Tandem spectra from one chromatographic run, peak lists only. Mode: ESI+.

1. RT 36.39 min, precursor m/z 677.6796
++++ [>50%]: 338.3004 339.2911 340.3160
++ [4-15%]: 322.2668 592.3947 659.6128 661.5197
+ [<4%]: 255.1662 435.2719 436.1151 617.4008 631.5428

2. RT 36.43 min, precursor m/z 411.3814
++++ [>50%]: 109.1065 369.2076 393.2960
+++ [15-50%]: 127.0929 157.1959 211.0473 216.9339 296.3378 298.2727 299.2818 329.1925 350.0070 355.6546 367.2437

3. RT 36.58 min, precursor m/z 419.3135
++++ [>50%]: 127.0454 275.0453
+++ [15-50%]: 261.0610 289.0238 293.0945
++ [4-15%]: 71.0609 113.0620 141.0361 279.1236
+ [<4%]: 148.9426 307.1755 401.2788

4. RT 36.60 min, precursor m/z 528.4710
++++ [>50%]: 483.2589 510.3785 511.4670
+++ [15-50%]: 423.3804 456.4049 470.4278 484.1353 498.7892 519.3876
++ [4-15%]: 339.3463 447.2472 465.2628 472.3211 493.0746

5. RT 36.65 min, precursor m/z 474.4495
++++ [>50%]: 336.3249 392.2707 457.3323 458.3171
+++ [15-50%]: 206.0726 208.0883 233.0829 374.2607 474.4501
++ [4-15%]: 170.0951 179.0635 220.0885 360.2455 443.3143

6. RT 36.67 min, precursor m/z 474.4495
++++ [>50%]: 457.3087 458.3059
+++ [15-50%]: 336.3966 411.3712 418.1694 443.3973 456.5165
++ [4-15%]: 171.8825 208.1094 267.2595 268.3088 392.2846 429.4405 433.0853

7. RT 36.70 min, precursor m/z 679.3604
++++ [>50%]: 617.4885 660.9092 661.6161
+++ [15-50%]: 325.3298 391.3539 487.2188 508.9370 515.8556 589.6013 605.6519 642.6030 643.5828 650.6609 666.2518

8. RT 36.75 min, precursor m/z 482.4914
++++ [>50%]: 437.4169
+++ [15-50%]: 410.4201 464.3919 465.4195
++ [4-15%]: 341.3229 409.4797
+ [<4%]: 391.4062 394.2905 411.3167 455.4193

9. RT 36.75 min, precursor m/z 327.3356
++++ [>50%]: 98.9840
+++ [15-50%]: 174.9920 233.0356
++ [4-15%]: 95.0862 100.0515 105.0333 123.1169 133.0850 133.8677 153.0687 163.1874 215.0659 229.0999 251.0457

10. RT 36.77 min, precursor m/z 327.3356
++++ [>50%]: 251.0206
+++ [15-50%]: 267.0822 281.1961 309.1875
++ [4-15%]: 99.0143 123.0369 174.9709 249.2403 253.2251 263.1873 277.2743 285.1286 299.1253 310.2762

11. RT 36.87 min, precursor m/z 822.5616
++++ [>50%]: 184.0728
++ [4-15%]: 370.1730 386.1679 604.3314 639.4906 681.5057
+ [<4%]: 124.9991 152.0060 201.0884 219.1731 341.3040 663.4920 763.4808

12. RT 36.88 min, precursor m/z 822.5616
++++ [>50%]: 604.3039 763.5297 766.5092 804.5303
+++ [15-50%]: 183.9660 386.1625 681.5065 779.5005
++ [4-15%]: 482.3052 566.2617 588.3635 602.6467 699.6610 778.6085

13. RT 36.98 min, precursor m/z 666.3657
++++ [>50%]: 621.3093
+++ [15-50%]: 509.1843
++ [4-15%]: 271.2050 279.1138 335.1760 433.1528 453.1215 565.2462
+ [<4%]: 215.1425 223.0515

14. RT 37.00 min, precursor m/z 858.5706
++++ [>50%]: 207.9974
+++ [15-50%]: 120.9658 184.0728 509.2018 651.5327 673.5137 760.4253
++ [4-15%]: 531.1825 549.1940 771.4874
+ [<4%]: 95.0851 110.0210 393.1671 394.1697

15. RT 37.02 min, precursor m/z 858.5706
++++ [>50%]: 509.2098 673.5455
+++ [15-50%]: 651.5238 760.5441 771.5223 799.5728
++ [4-15%]: 207.9548 531.2333 691.4893 718.5446 843.9609
+ [<4%]: 500.2475 549.3220 773.6104

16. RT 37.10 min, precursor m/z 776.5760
++++ [>50%]: 758.6598
+++ [15-50%]: 184.0764 678.6246 757.9498
++ [4-15%]: 314.0881 437.1491 448.1906 464.4533 508.2730 576.9607 580.2199 594.1367 690.6825 759.5829

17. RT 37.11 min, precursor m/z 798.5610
++++ [>50%]: 184.0729 615.4944
+++ [15-50%]: 146.9812
++ [4-15%]: 739.4904
+ [<4%]: 575.4982

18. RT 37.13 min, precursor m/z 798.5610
++++ [>50%]: 739.4297
+++ [15-50%]: 615.6304
++ [4-15%]: 184.0251
+ [<4%]: 544.3549 589.4408 657.4484 721.4747 755.5198

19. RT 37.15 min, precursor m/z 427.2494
++++ [>50%]: 178.9304 246.9991 261.0049 269.1524 329.1867
+++ [15-50%]: 287.1655
++ [4-15%]: 128.9759 194.9847 263.0863 343.2613 345.1689 409.3455
+ [<4%]: 410.3091 411.2538

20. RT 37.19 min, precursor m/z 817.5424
++++ [>50%]: 457.3140 481.2856 719.5577
+++ [15-50%]: 676.3444 730.4965 783.2181 799.7076
++ [4-15%]: 402.1788 466.5576 512.5436 549.3562 680.3500 691.5447 734.5323

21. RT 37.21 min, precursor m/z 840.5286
++++ [>50%]: 822.5609
+++ [15-50%]: 606.4256 699.5884
++ [4-15%]: 341.2894 485.3043 526.4307 588.4158 622.4281 663.6273 681.6509 742.6484 761.3956 779.6337 804.6167

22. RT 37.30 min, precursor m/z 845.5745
++++ [>50%]: 688.3456
+++ [15-50%]: 632.3058
++ [4-15%]: 219.1832 470.2207 526.2621 576.2833 744.3271 786.5577
+ [<4%]: 827.4819

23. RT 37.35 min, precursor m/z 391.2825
++++ [>50%]: 149.0514 279.1359
+++ [15-50%]: 261.1374 373.3216
++ [4-15%]: 145.1668 147.1017 167.0795 180.9781 285.2890 334.3590
+ [<4%]: 153.9983 165.1698 191.0929 312.3521

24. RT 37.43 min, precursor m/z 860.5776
++++ [>50%]: 184.0728 207.9976 509.2036 510.2069 719.4838
+++ [15-50%]: 120.9660 531.1834 532.1851 549.1968 550.2048 653.5285 675.5232 773.4894 817.4628

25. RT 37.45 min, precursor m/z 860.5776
++++ [>50%]: 675.4760 817.5504
+++ [15-50%]: 509.2684 510.2110 653.7361 762.5669 773.6360 842.6174
++ [4-15%]: 511.2972 673.5417 719.5432 720.4750 737.4850 802.6913

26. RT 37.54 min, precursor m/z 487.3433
++++ [>50%]: 469.3503 470.3286
+++ [15-50%]: 348.3417 404.2938 471.3152
++ [4-15%]: 206.0634 208.0259 349.3659 386.3455
+ [<4%]: 170.1384 292.3313 405.2235 431.3004

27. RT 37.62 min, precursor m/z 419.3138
++++ [>50%]: 127.0597 275.0482
+++ [15-50%]: 141.0604 261.0318 289.0894 293.1851
++ [4-15%]: 71.0815 113.0924 148.9483 273.8439 307.1328 401.3788 402.3794
+ [<4%]: 279.0634

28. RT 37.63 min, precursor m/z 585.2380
++++ [>50%]: 568.1448
+++ [15-50%]: 211.1241 339.9762
++ [4-15%]: 566.6487

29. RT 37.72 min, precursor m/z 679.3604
++++ [>50%]: 661.5323 662.5217
+++ [15-50%]: 146.9504 485.3523 534.4756 557.5326 603.7482 617.4335 620.1318 641.5610 642.7842 646.4359 647.7847 670.6282

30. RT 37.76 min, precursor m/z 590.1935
++++ [>50%]: 571.5087
+++ [15-50%]: 334.2818 572.4398 573.4597
++ [4-15%]: 163.0990 249.3030 305.2692 307.3027 326.2310 333.2094 369.1761 444.1852 492.3992 587.1479

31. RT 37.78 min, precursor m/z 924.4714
++++ [>50%]: 509.2031
+++ [15-50%]: 837.4425
++ [4-15%]: 124.9372 142.9477
+ [<4%]: 735.4938

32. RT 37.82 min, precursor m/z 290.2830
++++ [>50%]: 272.2972 273.1544
+++ [15-50%]: 248.2093
++ [4-15%]: 175.1828 179.0801 189.0375 204.8710 219.0716 232.1991 235.1779 244.2627 245.2920
+ [<4%]: 89.0697 255.0986

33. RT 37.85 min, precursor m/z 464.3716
++++ [>50%]: 149.0227 171.1374 464.3755
+++ [15-50%]: 92.9461 107.0761 127.9291 142.0510 168.9791 224.2151 256.2627 311.3123 410.2482 425.8725 453.4062

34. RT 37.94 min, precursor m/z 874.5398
++++ [>50%]: 689.5226 787.6064 856.5476
++ [4-15%]: 712.6718 718.5133 733.5768 776.3860 786.8533 789.6135 814.6759 816.5675 831.6421 843.8831 865.2566

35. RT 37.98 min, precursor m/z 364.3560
++++ [>50%]: 100.0746
+++ [15-50%]: 347.2995
++ [4-15%]: 247.2009 254.1907 265.2113 266.2702
+ [<4%]: 183.9955 248.1105 263.3037 268.3165 280.3096 294.3051 329.3322

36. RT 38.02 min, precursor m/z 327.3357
++++ [>50%]: 98.9841
+++ [15-50%]: 174.9919 233.0352
++ [4-15%]: 109.1006 133.0853 153.0701 251.0453
+ [<4%]: 133.8217 164.8680 195.0307 216.0571 323.9026

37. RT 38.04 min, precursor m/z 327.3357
++++ [>50%]: 250.9366
+++ [15-50%]: 309.2681
++ [4-15%]: 172.9639 175.0369 181.1044 227.0876 245.0620 267.0553 268.9711 281.2312 281.9609 284.1884 295.1946 310.2976

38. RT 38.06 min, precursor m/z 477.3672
++++ [>50%]: 459.4312
+++ [15-50%]: 432.3830 460.4062
++ [4-15%]: 441.4190 458.5241
+ [<4%]: 177.1042 269.2737 378.3384 388.4644 406.4922 408.2882 445.3767 449.4555 468.0279

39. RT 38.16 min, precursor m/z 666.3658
++++ [>50%]: 509.1840 621.3088
+++ [15-50%]: 223.0510 279.1136 433.1523 453.1208
++ [4-15%]: 147.1163 215.1426 271.2048 335.1754 377.0902 397.0591 565.2462
+ [<4%]: 244.9964

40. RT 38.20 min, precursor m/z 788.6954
++++ [>50%]: 435.3632
+++ [15-50%]: 647.4349 770.5294
++ [4-15%]: 184.0368 603.4911 712.6724 771.6493
+ [<4%]: 404.2118 433.3877 437.4601 559.5604 664.4916 665.5959 730.4999

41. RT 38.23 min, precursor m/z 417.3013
++++ [>50%]: 334.1999 400.2228
+++ [15-50%]: 205.9972
++ [4-15%]: 169.9993
+ [<4%]: 212.1552 214.1698 278.2502 400.8985

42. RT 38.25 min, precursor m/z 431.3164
++++ [>50%]: 348.2358 414.2777
+++ [15-50%]: 206.0199 318.8840 320.8659
++ [4-15%]: 170.0409 292.3516
+ [<4%]: 208.9928 226.2354 228.2270

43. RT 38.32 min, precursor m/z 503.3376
++++ [>50%]: 164.0258 182.0363 247.0989 265.1093 503.3369
+++ [15-50%]: 206.0727 248.0829 420.2650
++ [4-15%]: 126.0913 135.0913 283.2621
+ [<4%]: 110.0962 170.0961 364.3190

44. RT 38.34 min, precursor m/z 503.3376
++++ [>50%]: 247.0178
+++ [15-50%]: 181.9572 248.0169 265.0177 420.2495 485.3358
++ [4-15%]: 163.9777 415.1043 440.2970 467.5699 471.3554 486.3467
+ [<4%]: 206.0008 281.1581

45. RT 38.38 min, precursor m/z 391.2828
++++ [>50%]: 148.9294 279.0986
+++ [15-50%]: 113.0675 261.1757 373.2491
++ [4-15%]: 123.1162 167.0100 315.3096 333.1941
+ [<4%]: 177.1799 294.3191 295.3224 335.2706 374.2501

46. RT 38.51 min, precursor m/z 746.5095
++++ [>50%]: 364.1904
+++ [15-50%]: 383.1829 605.5437 728.5968
++ [4-15%]: 463.3210 478.1828 648.6001 727.8021
+ [<4%]: 291.1605 312.3061 506.2150 623.5847 690.5752 703.5211

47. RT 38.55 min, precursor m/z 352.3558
++++ [>50%]: 317.3470 334.2965 335.2952
+++ [15-50%]: 226.2095 282.2210 296.3608 302.1820 333.2276
++ [4-15%]: 125.0098 181.9129 198.1962 254.2030 307.9400 342.2791

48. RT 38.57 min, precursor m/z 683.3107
++++ [>50%]: 664.4905 665.4966
+++ [15-50%]: 283.1534 313.2246 373.3358 399.4773 416.2910 499.5372 501.1509 554.4546 557.3499 585.4498 627.2162 666.2456

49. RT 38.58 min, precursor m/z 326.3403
++++ [>50%]: 326.3410
+ [<4%]: 153.0691 233.0357 251.0465 266.9879

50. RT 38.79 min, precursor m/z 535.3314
++++ [>50%]: 423.2076
+++ [15-50%]: 367.1448 479.2700

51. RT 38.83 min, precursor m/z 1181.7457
++++ [>50%]: 1181.7280
+++ [15-50%]: 559.5160 799.6959 854.3000 868.6266 955.8810 979.0723 1065.3239 1159.7222 1163.8925 1177.5872
++ [4-15%]: 417.1602 1143.4197 1155.8158

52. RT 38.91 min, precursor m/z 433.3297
++++ [>50%]: 98.9841
+++ [15-50%]: 208.9526 210.9496
++ [4-15%]: 320.9186 350.2413 416.2880 433.3235
+ [<4%]: 149.0228 208.0693 322.9156

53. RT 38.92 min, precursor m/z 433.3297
++++ [>50%]: 320.8753 322.8613
++ [4-15%]: 127.1240 208.8697 210.9866 275.1670 289.2036 293.0552 307.1952 318.8991 321.9148 350.3180 415.4911 416.3822

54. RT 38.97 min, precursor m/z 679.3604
++++ [>50%]: 597.0742 615.8072 661.5050
+++ [15-50%]: 388.6869 505.7431 554.2871 607.6067 618.5345 619.5162 632.7860 633.6490 635.1989 647.6907 660.5916

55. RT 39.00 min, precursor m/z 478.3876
++++ [>50%]: 478.3923
+++ [15-50%]: 149.0230
++ [4-15%]: 139.8806 169.1827 234.2984 361.7984 376.3257 392.7365 438.9938
+ [<4%]: 111.8786 114.0506 184.9176 392.6574 444.0048

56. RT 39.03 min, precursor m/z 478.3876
++++ [>50%]: 433.2631
++ [4-15%]: 460.3939 461.4286
+ [<4%]: 432.2235

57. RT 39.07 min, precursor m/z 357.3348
++++ [>50%]: 115.0387
+++ [15-50%]: 287.0054
++ [4-15%]: 90.1236 91.0089 94.0860 128.9541 144.0305 170.8142 182.0136 219.0880 255.2547 259.2442 285.0075 306.9434

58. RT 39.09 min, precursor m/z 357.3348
++++ [>50%]: 245.1630 339.3094
+++ [15-50%]: 133.0538 268.9900 285.3454
++ [4-15%]: 115.0643 189.0066 213.1330 295.2675 297.2876 299.3367 312.2487 325.3712 340.2877

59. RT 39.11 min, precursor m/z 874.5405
++++ [>50%]: 689.5553 856.4645
+++ [15-50%]: 787.5133
++ [4-15%]: 266.2992 642.3127 671.6204 707.5577 712.6968 769.4921 776.7836 831.3799 842.7305 855.7795 857.3348

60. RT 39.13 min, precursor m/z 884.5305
++++ [>50%]: 699.5634
+++ [15-50%]: 698.5532
++ [4-15%]: 697.6025 786.4983 797.5599 866.6564

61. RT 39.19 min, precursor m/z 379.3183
++++ [>50%]: 361.3906
+++ [15-50%]: 254.2141 319.3562
++ [4-15%]: 133.1082 141.1884 155.0902 207.1812 220.1884 249.2349 251.1526 276.2783 321.3763 344.3790 362.1788

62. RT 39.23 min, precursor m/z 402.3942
++++ [>50%]: 402.3889
+++ [15-50%]: 283.2132 384.4684 385.2893
++ [4-15%]: 105.0006 137.1107 159.0939 208.0970 258.0421 264.0518 289.2095 304.1985 312.1712 374.3979

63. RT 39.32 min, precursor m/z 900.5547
++++ [>50%]: 286.9896 813.4411
+++ [15-50%]: 485.2023 509.2029
++ [4-15%]: 124.9373 142.9476 305.0009 483.1853
+ [<4%]: 184.0746 229.9799 623.2587 645.2355 711.4996 739.4193

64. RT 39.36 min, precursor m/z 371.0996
++++ [>50%]: 339.3250
+++ [15-50%]: 116.9677 195.0356 340.3284
++ [4-15%]: 285.0092
+ [<4%]: 95.0852 268.9489 340.0031

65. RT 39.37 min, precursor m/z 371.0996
++++ [>50%]: 339.2850 355.0129
+++ [15-50%]: 340.2970
++ [4-15%]: 329.0171
+ [<4%]: 195.1255 259.1119 353.1240

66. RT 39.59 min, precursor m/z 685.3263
++++ [>50%]: 430.1329 586.6920 625.2142 666.4579 667.6043 668.6265
+++ [15-50%]: 428.9048 497.5168 503.6632 587.8723 599.9849 609.2789 621.5328 656.8593

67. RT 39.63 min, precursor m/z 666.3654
++++ [>50%]: 621.3096
+++ [15-50%]: 509.1846
++ [4-15%]: 271.2049 279.1142 335.1765 433.1523 453.1218 565.2466
+ [<4%]: 215.1425 223.0512

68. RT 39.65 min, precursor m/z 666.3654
++++ [>50%]: 621.1985 647.6292 648.5239
+++ [15-50%]: 210.9713 271.2000 342.2359 384.4167 385.3043 410.1836 424.2994 493.4367 564.0988 631.1766 633.5668

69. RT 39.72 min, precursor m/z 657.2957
++++ [>50%]: 274.0678 292.1104 639.4843
+++ [15-50%]: 248.2688 249.1565 257.1098 313.8734 319.2887 325.2316 451.5112 469.4668 559.4551 638.5354 650.1490

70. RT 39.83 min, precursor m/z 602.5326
++++ [>50%]: 467.4100
+++ [15-50%]: 95.0850 102.9967 189.1726 209.1537 313.8304 346.9667 413.3575 419.3198

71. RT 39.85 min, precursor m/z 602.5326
++++ [>50%]: 584.5531
+++ [15-50%]: 205.1800 223.1865 249.2018 265.2535 319.2635 320.3741 390.1568 391.3779 435.2594 474.5486 529.4917 542.9798 585.6169

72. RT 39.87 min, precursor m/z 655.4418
++++ [>50%]: 581.4758 597.4151 599.3653 637.4896
+++ [15-50%]: 226.2591 251.1437 517.9414 543.2152 554.3635 563.1264 567.0997 608.6454 611.1243 636.5690

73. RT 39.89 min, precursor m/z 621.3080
++++ [>50%]: 433.2076 565.3469
+++ [15-50%]: 271.2611 335.2015 509.1832
++ [4-15%]: 215.1815 225.0213 241.0734 253.2048 279.1065 313.3004 415.2366 434.2223 603.6889

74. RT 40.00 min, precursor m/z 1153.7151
++++ [>50%]: 512.9161 547.2313 846.6926 927.7830 928.8495 979.7290 1000.0897 1041.4960 1047.6407 1094.7289 1117.9413 1135.9824
+++ [15-50%]: 488.4624 1134.8164

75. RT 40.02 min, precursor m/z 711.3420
++++ [>50%]: 311.3812 530.5554 533.4147 612.6743 651.3606 692.5409 693.5685
+++ [15-50%]: 264.3214 483.4723 627.5916 639.5951 647.5067 667.0953 701.9355

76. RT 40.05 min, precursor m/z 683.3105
++++ [>50%]: 264.3056 502.5086 520.6054 666.3679
+++ [15-50%]: 265.2263 503.5490 504.5797 521.5765 563.5709 623.5509 665.4803
++ [4-15%]: 505.5371 585.6345 619.4454

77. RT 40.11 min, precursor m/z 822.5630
++++ [>50%]: 804.5892
+++ [15-50%]: 183.9744
++ [4-15%]: 496.2499 681.6287 763.5447 779.5806
+ [<4%]: 604.3694 663.3958 699.5822 805.6060

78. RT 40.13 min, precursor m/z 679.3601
++++ [>50%]: 580.0978 594.1700 633.6401 661.5426 662.4587
+++ [15-50%]: 310.0953 398.1180 535.7797 536.4863 538.2020 598.5889 623.1656 644.3720 660.7738

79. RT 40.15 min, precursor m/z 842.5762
++++ [>50%]: 670.4963 702.4115 824.6931
+++ [15-50%]: 657.6219 662.4747 784.6027
++ [4-15%]: 208.2298 461.1869 694.4508 719.4817 755.6022 783.6361 797.9678 806.7034

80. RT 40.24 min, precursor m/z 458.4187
++++ [>50%]: 174.0819 325.2908 458.4152
+++ [15-50%]: 440.3628 441.3256
++ [4-15%]: 156.1403 326.3048 375.2411 376.2751 442.3672
+ [<4%]: 205.9979 374.2844

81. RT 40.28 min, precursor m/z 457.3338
++++ [>50%]: 440.2861
+++ [15-50%]: 205.9471 325.3461 374.2228
++ [4-15%]: 170.0040 174.0845 441.2832
+ [<4%]: 252.2393 254.1769 318.2353 375.3741 439.1863

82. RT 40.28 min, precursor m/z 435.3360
++++ [>50%]: 98.9840
+++ [15-50%]: 154.1222 171.1487 210.9494
++ [4-15%]: 208.9523
+ [<4%]: 109.1005 149.0225 212.9456 417.3697

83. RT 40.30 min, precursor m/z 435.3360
++++ [>50%]: 322.8511
+++ [15-50%]: 171.1435 291.1971 320.8102 324.8847 417.3684 418.3618
++ [4-15%]: 127.1053 141.0487 142.0316 210.9075 276.1523 277.2321 290.0822

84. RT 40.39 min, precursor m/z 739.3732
++++ [>50%]: 483.3152 597.6854 629.4246 654.3782 695.3400 720.6854
+++ [15-50%]: 184.1211 313.3212 438.1012 478.6664 614.4711 618.7424 704.0463 733.2726

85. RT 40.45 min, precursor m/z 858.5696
++++ [>50%]: 207.9976
+++ [15-50%]: 120.9660 184.0731 673.5142
++ [4-15%]: 110.0212 509.1994 651.5351 771.4755
+ [<4%]: 160.1169 239.0750 495.8275 531.2075 603.7120 798.1080

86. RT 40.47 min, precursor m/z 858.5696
++++ [>50%]: 673.5303
+++ [15-50%]: 651.5393 760.6041 771.4846
++ [4-15%]: 207.9575 509.2234 858.5753
+ [<4%]: 574.3668 671.6277 770.6007 772.6938 800.1440 840.8141

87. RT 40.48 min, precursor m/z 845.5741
++++ [>50%]: 219.1737
+++ [15-50%]: 184.0730
++ [4-15%]: 217.1581 260.1637 346.1749 407.2754 662.4826
+ [<4%]: 134.0698 191.0990 241.1678 294.1459 591.3160 653.7510 688.2824

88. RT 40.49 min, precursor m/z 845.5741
++++ [>50%]: 564.3646 632.3525
+++ [15-50%]: 219.0470 346.1573
++ [4-15%]: 217.1549 508.3216 576.3972 660.5814 688.4080 782.5538 786.5396 802.6481 827.5826
+ [<4%]: 633.7776

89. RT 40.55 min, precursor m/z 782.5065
++++ [>50%]: 219.1739
+++ [15-50%]: 260.1639 303.1696 346.1753
++ [4-15%]: 184.0730

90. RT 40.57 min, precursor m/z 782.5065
++++ [>50%]: 564.3270
+++ [15-50%]: 260.0819 346.0921
++ [4-15%]: 219.1224 303.0842 641.5483
+ [<4%]: 244.0716 723.5419

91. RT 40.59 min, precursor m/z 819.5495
++++ [>50%]: 634.6667
+++ [15-50%]: 801.6368
++ [4-15%]: 183.9706 506.3000 509.0298 591.0327 633.4520 678.7356 689.4857 690.4808 721.5896 783.4268 784.4978 787.4939

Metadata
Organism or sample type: Mus musculus
Mass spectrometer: LTQ Orbitrap Velos
Study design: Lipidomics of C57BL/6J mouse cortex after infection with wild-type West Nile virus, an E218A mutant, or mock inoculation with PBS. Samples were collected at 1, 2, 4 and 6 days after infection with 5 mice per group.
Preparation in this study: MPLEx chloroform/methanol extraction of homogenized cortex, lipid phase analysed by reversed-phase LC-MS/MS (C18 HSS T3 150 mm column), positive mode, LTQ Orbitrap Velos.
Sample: method: LC-MS/MS lipidomics, positive mode, C18 150 mm; time: 6 days; extract: MPLEx chloroform/methanol, lipid phase; strain: C57BL/6J; material: brain cortex; treatment: wild-type West Nile virus
Title: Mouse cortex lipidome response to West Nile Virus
